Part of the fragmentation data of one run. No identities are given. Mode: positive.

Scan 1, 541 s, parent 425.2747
85.024 17
126.032 18
144.103 16
161.029 28
167.024 23
195.138 17
222.080 16
236.088 21
253.101 18
263.128 14
303.217 15
327.154 16
333.142 14
337.215 17
338.992 16
355.182 18
355.216 21
370.181 16
374.258 19
374.758 17
386.215 14
388.855 18
402.735 14
403.855 14
405.306 33
421.827 14
423.209 16
423.308 100

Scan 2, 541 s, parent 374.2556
79.056 10
107.048 7
107.083 6
117.961 8
130.988 7
131.007 17
139.036 7
149.012 7
166.091 7
167.019 9
248.143 9
249.065 6
259.085 7
272.997 8
282.933 7
295.197 7
312.069 8
319.188 6
322.214 6
324.195 8
329.980 6
333.320 7
337.200 22
347.026 6
359.209 6
363.269 9
370.106 6
374.259 100

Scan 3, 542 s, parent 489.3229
110.091 5
121.101 7
129.995 6
139.114 4
149.008 4
151.076 4
165.168 6
173.096 5
182.062 9
197.081 100
199.085 7
237.191 5
264.152 4
287.247 6
288.919 4
331.068 5
331.185 5
337.208 4
376.219 6
413.246 6
415.351 5
441.729 5
449.196 4
467.161 5
471.303 9
486.329 7
487.304 7
487.364 45

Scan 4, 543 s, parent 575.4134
86.094 4
131.000 5
136.119 4
161.126 5
183.115 4
201.161 5
210.198 4
217.125 7
268.233 4
336.112 4
376.120 4
380.090 5
384.247 4
386.261 9
398.254 4
400.281 5
408.859 5
455.145 7
471.260 4
522.175 4
539.311 6
540.508 4
559.891 4
560.438 5
572.494 9
573.279 6
573.451 5
575.411 100

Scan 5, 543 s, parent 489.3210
109.106 7
151.077 6
154.065 10
167.078 9
173.135 6
197.079 91
198.085 11
215.021 6
228.982 6
268.060 8
272.929 8
296.768 7
311.201 8
326.244 6
337.198 22
338.205 11
342.240 8
355.048 6
399.164 8
399.217 7
400.087 7
452.321 7
471.337 11
474.206 6
487.165 9
487.361 100
487.414 6
489.318 24

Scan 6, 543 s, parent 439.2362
117.069 16
137.062 11
146.104 11
147.114 13
165.162 14
186.111 16
256.121 15
258.145 16
260.140 35
282.171 22
293.688 15
319.200 38
321.694 21
337.207 100
338.212 22
339.219 12
343.154 13
356.379 12
378.338 13
379.111 14
386.217 15
386.269 43
386.751 15
386.786 14
393.226 74
394.226 21
421.365 13
439.233 41

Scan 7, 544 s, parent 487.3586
81.068 2
95.086 2
154.064 2
170.175 4
180.076 2
182.056 3
185.078 2
197.084 21
198.079 3
215.133 2
230.250 3
251.193 2
256.051 2
271.977 3
287.234 2
297.247 3
314.004 2
337.210 2
339.286 4
359.742 2
379.156 3
383.841 2
449.475 2
479.817 2
484.328 2
484.676 2
485.333 6
487.358 100

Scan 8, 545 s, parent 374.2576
81.068 6
93.069 2
95.085 11
109.102 4
124.118 2
131.002 12
137.138 2
149.011 7
156.056 2
167.021 6
177.167 3
197.120 4
206.122 7
207.128 2
215.113 2
245.227 3
263.240 6
319.148 2
319.194 9
328.078 2
333.230 2
337.203 44
338.206 6
339.220 2
355.214 5
356.221 4
369.253 2
374.258 100

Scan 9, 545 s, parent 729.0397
197.120 3
206.125 6
243.145 6
245.227 2
263.236 3
319.192 4
337.207 21
338.210 5
355.214 2
374.257 84
374.759 39
375.262 10
376.257 3
377.266 100
378.269 23
379.269 2
393.235 3
551.398 48
551.897 32
552.400 16
552.900 3
553.401 2

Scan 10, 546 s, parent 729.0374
131.001 5
149.011 3
197.120 2
206.125 4
243.142 2
319.193 9
337.205 25
337.274 4
338.207 6
374.258 100
374.759 44
375.264 12
375.762 5
376.260 3
377.265 93
378.269 23
379.275 4
393.230 2
551.397 54
551.897 33
552.404 15
553.390 3

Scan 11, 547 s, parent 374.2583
81.070 4
95.085 5
109.101 2
130.999 6
149.013 7
161.134 2
167.022 4
177.125 1
195.122 1
197.119 9
206.128 3
221.120 1
225.057 2
243.140 2
245.229 6
263.237 4
264.242 3
319.194 10
320.193 3
337.077 2
337.204 25
337.268 1
338.209 5
339.221 2
355.212 6
355.274 2
356.218 1
374.258 100

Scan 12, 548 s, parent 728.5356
131.005 3
197.122 5
206.126 3
319.198 5
337.203 11
338.208 2
374.257 60
374.761 26
375.258 10
377.266 100
378.271 9
393.227 2
551.395 45
551.900 26
552.401 16
552.899 3
553.898 3

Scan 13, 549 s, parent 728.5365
79.103 2
120.030 3
131.002 3
149.011 4
184.071 2
197.116 3
243.144 6
319.201 4
337.203 13
337.273 2
361.689 2
371.273 2
371.778 2
374.260 82
374.763 33
375.259 9
376.173 2
377.265 100
378.267 18
404.785 4
551.395 48
551.896 29
552.395 9
553.901 2
570.383 3
644.116 3
725.332 2

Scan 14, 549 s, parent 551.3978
75.048 3
131.000 3
149.010 7
167.025 5
197.119 4
198.188 2
206.133 4
243.137 2
245.228 3
263.237 8
265.149 2
319.195 10
319.932 2
337.208 19
337.273 4
338.208 7
352.257 2
355.217 5
374.206 2
374.258 100
374.758 42
375.254 3
378.280 3
386.752 4
393.225 5
531.362 3
549.280 2
551.399 4

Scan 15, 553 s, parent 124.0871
113.962 9
124.085 100

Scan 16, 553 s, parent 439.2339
126.032 12
133.086 8
136.933 7
154.164 11
168.044 7
173.136 15
225.185 10
225.901 8
243.142 7
245.108 7
273.809 8
301.194 10
301.673 13
309.181 11
319.202 12
324.107 7
333.128 8
337.204 100
338.210 24
355.220 18
377.275 9
381.154 8
388.771 7
393.236 64
394.233 13
421.251 14
437.163 7
439.235 31

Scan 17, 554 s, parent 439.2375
82.946 13
109.023 12
113.009 10
135.080 9
141.056 15
147.117 10
183.039 13
209.122 15
209.183 9
232.171 13
267.093 10
292.233 10
319.185 25
319.241 12
335.723 17
337.205 100
338.208 14
340.655 12
341.221 12
344.037 13
345.048 13
363.220 9
374.308 13
393.236 37
420.318 14
437.207 12
437.332 13
439.232 27

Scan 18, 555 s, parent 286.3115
90.965 11
118.085 11
150.104 8
158.962 9
172.906 6
180.923 8
198.947 8
205.017 9
235.172 13
239.018 8
256.985 9
284.083 11
284.166 13
284.330 23
286.312 100

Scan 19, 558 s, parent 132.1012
86.095 100
87.026 10
113.964 11
132.104 61

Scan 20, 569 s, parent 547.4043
177.112 8
203.185 9
213.138 13
214.807 12
224.156 9
267.061 7
289.153 8
293.184 7
311.191 100
312.193 10
313.197 13
328.152 10
329.199 46
347.216 16
365.314 7
372.252 9
393.242 13
403.284 11
405.692 7
433.173 11
523.288 10
530.445 8
531.364 15
540.352 7
544.367 10
545.310 11
545.353 23
547.405 41

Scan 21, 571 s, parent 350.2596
85.102 10
107.057 14
118.999 7
131.001 20
149.009 18
164.998 9
167.020 8
184.082 9
216.927 8
231.140 16
233.187 7
265.242 7
295.198 16
307.127 10
307.686 11
313.187 12
313.212 18
325.151 6
327.164 14
329.165 7
330.168 7
331.217 55
332.219 16
333.238 7
348.125 11
348.156 11
348.259 25
350.257 100

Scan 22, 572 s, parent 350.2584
75.008 4
81.072 5
85.062 4
95.086 6
112.029 7
121.032 4
131.001 15
149.012 6
149.136 4
151.143 3
167.021 5
223.051 10
227.036 4
231.144 12
235.211 5
253.076 4
264.238 3
311.297 4
313.154 3
313.200 11
329.160 4
331.215 33
332.227 5
333.208 3
334.222 4
346.227 4
348.285 5
350.260 100

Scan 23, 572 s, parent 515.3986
109.100 2
112.028 6
121.101 2
131.005 3
149.013 3
223.046 9
231.143 9
239.242 2
240.148 3
295.192 2
313.206 6
314.206 3
331.216 19
349.224 3
350.258 100
350.756 15
351.259 4
387.242 11
439.789 2
512.405 2
513.354 7
515.397 19

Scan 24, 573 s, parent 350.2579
85.099 8
97.098 5
112.028 10
131.000 10
137.023 4
146.968 3
149.011 14
163.114 7
167.022 7
223.049 12
225.049 4
231.145 14
234.977 5
239.235 8
294.172 4
295.196 14
296.124 3
297.012 4
302.138 3
313.210 13
313.281 3
314.203 11
329.160 7
331.213 30
332.219 13
335.212 4
336.721 4
350.258 100

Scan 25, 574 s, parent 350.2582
93.070 7
94.002 8
109.103 9
112.995 6
121.033 6
149.010 6
184.076 6
193.113 7
194.129 9
203.132 6
206.088 7
219.067 6
223.048 7
231.138 6
247.131 6
293.088 6
295.197 16
296.202 5
313.203 36
313.282 7
317.708 6
329.248 10
331.212 34
332.219 14
347.742 7
348.216 9
348.259 8
350.260 100

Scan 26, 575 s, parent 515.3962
83.084 5
93.071 3
131.002 15
149.010 3
223.050 5
231.141 24
232.146 5
240.964 3
313.205 17
314.211 6
331.216 13
331.283 3
332.219 7
333.225 3
349.247 7
350.259 100
350.760 37
351.273 12
351.764 5
359.279 4
370.775 4
387.238 13
405.254 5
473.308 4
476.339 4
498.391 3
513.355 8
515.392 27

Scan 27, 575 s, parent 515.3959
131.003 7
209.150 4
223.051 6
227.038 3
240.149 6
295.193 5
303.222 5
313.208 12
314.170 3
331.216 25
342.319 4
349.220 15
350.213 4
350.259 100
350.758 39
351.252 5
351.756 6
353.260 4
358.225 4
358.290 4
359.263 9
370.302 3
377.204 3
387.244 15
469.343 4
475.321 4
512.396 3
513.353 20

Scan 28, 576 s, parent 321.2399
95.090 7
98.974 4
118.097 9
123.038 5
123.116 5
135.125 8
167.109 4
167.972 7
180.143 4
253.110 3
266.182 8
277.216 5
319.166 2
319.207 4
319.222 5
321.237 100

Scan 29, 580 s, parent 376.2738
95.084 13
112.030 62
114.056 6
121.100 9
122.106 10
149.018 5
166.090 5
167.028 7
177.072 9
209.113 8
223.045 27
241.196 7
244.154 20
259.119 7
296.205 6
321.201 22
334.258 8
338.204 6
339.173 7
339.221 43
340.195 6
340.224 6
341.228 8
357.241 6
359.266 7
374.202 11
374.246 10
376.274 100

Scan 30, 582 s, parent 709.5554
151.148 4
185.076 4
215.073 4
223.047 4
263.187 4
309.123 4
339.220 5
344.188 4
349.275 5
351.250 4
352.131 5
352.265 4
353.265 100
354.270 26
355.275 8
358.248 5
361.203 9
363.266 14
376.273 11
376.778 7
379.280 86
380.284 19
405.251 6
528.401 6
529.393 7
541.412 4
554.409 4
624.319 5

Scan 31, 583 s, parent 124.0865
99.530 12
124.086 100

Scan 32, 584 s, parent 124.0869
80.048 7
124.086 100

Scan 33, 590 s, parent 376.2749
83.085 7
93.069 4
95.084 4
96.088 5
97.067 5
109.101 12
111.114 8
112.026 8
112.995 4
121.105 8
129.988 6
131.000 14
149.010 9
247.238 7
259.124 5
265.248 6
321.211 9
330.178 4
331.861 6
339.219 41
340.223 10
357.228 11
357.296 9
358.244 8
359.227 4
374.223 5
374.276 5
376.275 100

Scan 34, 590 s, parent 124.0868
123.093 47
123.883 5
124.038 60
124.086 100

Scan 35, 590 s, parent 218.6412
74.977 5
81.067 4
93.067 3
97.099 3
107.072 4
107.085 4
111.116 4
116.986 3
119.000 6
121.106 4
124.125 5
131.003 16
135.116 6
136.085 3
136.121 3
143.144 3
149.011 16
149.136 4
166.991 5
167.023 23
172.026 5
185.033 4
196.134 4
198.128 14
207.133 100
208.136 8
216.136 31
217.108 8

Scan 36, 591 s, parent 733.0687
339.219 2
376.274 17
376.776 8
377.276 2
379.281 100
380.285 17
381.286 2
554.421 13
554.921 11
555.421 4

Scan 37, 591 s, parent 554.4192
106.028 3
131.002 3
138.021 3
171.118 3
195.166 3
207.135 6
221.115 4
223.043 4
244.118 3
244.150 22
279.236 4
321.211 9
339.217 35
339.294 9
357.234 16
358.235 7
365.232 4
375.276 4
376.274 100
376.721 4
376.774 44
377.274 11
377.778 5
378.766 3
395.235 5
397.282 4
551.413 3
554.417 19

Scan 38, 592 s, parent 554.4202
130.999 4
135.115 3
149.013 7
167.022 4
177.110 3
207.130 9
223.051 5
244.155 5
250.149 3
265.251 3
313.797 3
321.201 4
339.216 19
340.225 4
341.252 3
357.225 8
362.181 3
376.272 100
376.777 34
377.281 12
380.771 3
384.266 3
395.246 5
396.790 3
397.787 3
439.291 3
551.327 4
554.420 13

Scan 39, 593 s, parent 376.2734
95.085 14
109.103 17
112.027 14
112.990 14
131.001 7
131.169 13
135.115 8
149.005 7
175.078 7
201.016 7
207.018 7
209.012 9
214.040 8
218.115 7
223.050 10
244.161 10
265.251 7
293.098 8
295.168 7
321.211 14
337.172 18
339.220 32
340.216 9
353.181 17
355.216 7
357.220 17
358.235 10
376.277 100

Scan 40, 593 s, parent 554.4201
95.008 4
121.098 4
127.109 4
157.997 4
177.168 4
207.136 4
215.070 5
223.048 5
231.229 6
244.152 22
253.295 4
321.207 6
339.221 32
339.286 4
340.213 7
340.242 5
344.263 5
357.228 18
376.275 100
376.773 47
377.282 13
377.794 5
395.244 7
396.807 5
415.726 4
419.229 10
496.596 4
554.420 29

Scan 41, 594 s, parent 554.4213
111.115 3
112.026 4
124.119 3
149.012 5
165.162 3
201.110 3
219.094 3
223.043 6
244.151 10
245.160 4
265.256 3
276.192 3
279.245 3
293.356 3
300.290 3
321.210 8
339.222 30
340.238 4
341.308 5
357.228 3
358.237 3
376.273 100
376.774 35
377.275 4
378.260 4
439.237 3
551.370 5
554.423 31

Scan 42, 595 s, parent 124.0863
123.082 15
123.566 4
123.623 6
124.039 38
124.086 100

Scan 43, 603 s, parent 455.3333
153.088 4
154.154 2
207.020 3
330.292 3
337.212 6
341.225 2
355.196 2
355.224 2
361.150 2
361.182 2
366.248 3
376.774 2
393.014 3
399.760 2
410.225 3
411.209 2
413.183 2
413.243 2
417.761 2
421.228 4
423.284 2
438.129 2
439.224 2
455.335 100

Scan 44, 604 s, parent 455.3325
117.958 3
120.080 2
141.966 3
145.047 3
151.116 4
186.986 5
266.283 5
268.298 3
286.238 5
294.175 3
299.156 3
330.161 3
344.290 6
355.218 4
363.869 3
378.157 3
393.269 4
399.325 6
409.340 3
411.220 2
414.212 5
424.302 4
425.101 7
431.240 4
435.299 3
455.333 100

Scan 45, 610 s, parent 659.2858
97.030 3
121.101 2
144.072 2
176.086 2
187.087 2
271.222 2
312.222 3
320.206 2
332.729 2
337.204 4
345.211 3
354.222 2
366.247 2
387.231 2
400.365 2
438.276 2
463.741 2
483.366 2
484.268 2
495.280 4
534.179 2
615.450 3
644.600 2
656.405 3
656.506 4
657.469 3
657.527 8
659.286 100

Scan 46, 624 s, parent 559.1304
90.974 3
121.098 9
137.133 5
154.069 5
182.059 4
191.002 4
197.082 19
198.083 12
225.069 8
226.049 4
237.123 6
244.167 4
245.158 5
287.149 4
293.247 4
299.054 4
309.145 4
312.300 4
333.203 4
351.282 8
357.070 11
373.080 4
527.453 4
556.504 4
557.260 4
557.387 15
557.443 7
559.129 100

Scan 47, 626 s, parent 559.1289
113.098 3
135.113 3
149.010 3
151.078 3
187.076 3
194.134 4
197.080 27
198.083 5
223.061 3
227.043 3
227.171 3
231.086 3
232.075 4
243.066 3
245.146 6
245.165 6
275.236 5
301.054 3
333.109 3
357.057 4
358.084 4
372.096 12
373.097 9
378.290 5
557.398 11
557.445 10
557.487 6
559.131 100

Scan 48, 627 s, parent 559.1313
112.027 5
131.088 4
151.079 8
157.099 4
182.053 10
197.080 22
224.074 4
230.252 5
313.273 4
332.218 4
334.239 4
334.283 4
341.311 4
346.206 4
348.307 4
373.101 7
374.087 4
381.869 4
383.210 4
501.347 4
525.456 4
556.315 4
556.369 4
556.406 8
557.339 9
557.378 11
557.438 9
559.130 100

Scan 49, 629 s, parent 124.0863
78.033 9
124.085 100

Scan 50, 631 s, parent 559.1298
86.093 7
95.084 4
109.104 5
117.065 5
123.120 6
165.123 5
193.156 5
195.100 5
195.154 10
198.083 8
219.028 6
225.050 6
287.000 5
301.060 4
301.222 5
371.094 5
372.109 6
373.100 9
421.444 5
459.312 5
514.358 8
515.311 4
555.466 5
556.401 19
556.459 6
557.388 35
557.446 8
559.134 100

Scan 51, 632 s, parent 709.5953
349.275 2
351.286 100
352.291 19
353.291 3
381.298 13
382.299 4

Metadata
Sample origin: Mus musculus
Acquired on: maXis
Study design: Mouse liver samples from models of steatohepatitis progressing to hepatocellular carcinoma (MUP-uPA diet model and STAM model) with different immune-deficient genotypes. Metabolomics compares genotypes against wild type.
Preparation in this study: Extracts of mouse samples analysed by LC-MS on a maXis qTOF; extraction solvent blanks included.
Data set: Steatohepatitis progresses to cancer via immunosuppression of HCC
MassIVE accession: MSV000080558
